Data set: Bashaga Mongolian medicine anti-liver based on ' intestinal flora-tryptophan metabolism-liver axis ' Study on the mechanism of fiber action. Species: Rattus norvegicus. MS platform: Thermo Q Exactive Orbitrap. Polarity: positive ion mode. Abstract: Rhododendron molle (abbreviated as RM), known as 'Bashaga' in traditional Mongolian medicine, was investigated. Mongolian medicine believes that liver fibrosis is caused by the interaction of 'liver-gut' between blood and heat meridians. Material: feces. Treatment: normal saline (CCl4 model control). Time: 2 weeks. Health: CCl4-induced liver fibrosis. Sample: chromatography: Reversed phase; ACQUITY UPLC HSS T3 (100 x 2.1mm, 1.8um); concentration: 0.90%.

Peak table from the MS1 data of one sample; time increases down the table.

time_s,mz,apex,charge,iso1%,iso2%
486,135.117,1.3e6,-,-,-
486,179.180,1.3e6,-,-,-
486,153.128,1.2e6,-,-,-
486,394.204,1.1e6,1,21,-
486,453.336,1.1e6,-,-,-
486,157.123,1.0e6,-,-,-
486,343.222,9.7e5,-,-,-
486,121.102,9.6e5,-,-,-
486,221.190,9.5e5,-,-,-
486,165.164,9.4e5,-,-,-
486,109.102,9.3e5,-,-,-
486,119.086,9.0e5,-,-,-
486,123.117,9.0e5,-,-,-
486,139.148,8.7e5,-,-,-
486,651.427,8.5e5,-,-,-
486,139.112,8.5e5,-,-,-
486,137.096,8.4e5,-,-,-
486,203.180,8.2e5,-,-,-
486,239.201,7.1e5,-,-,-
486,210.133,7.1e5,-,-,-
486,293.248,6.6e5,-,-,-
486,394.181,6.4e5,-,-,-
486,143.107,6.1e5,-,-,-
486,155.107,5.8e5,-,-,-
486,378.232,5.4e5,-,-,-
486,125.096,5.2e5,-,-,-
486,329.269,5.0e5,-,-,-
486,137.133,4.9e5,-,-,-
486,359.171,4.8e5,-,-,-
486,151.148,4.1e5,-,-,-
486,197.190,4.0e5,-,-,-
486,107.086,3.6e5,-,-,-
486,105.070,3.5e5,-,-,-
486,455.104,3.3e5,-,-,-
486,123.081,3.0e5,-,-,-
486,115.076,3.0e5,-,-,-
486,205.195,3.0e5,-,-,-
486,195.175,2.9e5,-,-,-
486,440.323,2.7e5,-,-,-
486,352.170,2.7e5,-,-,-
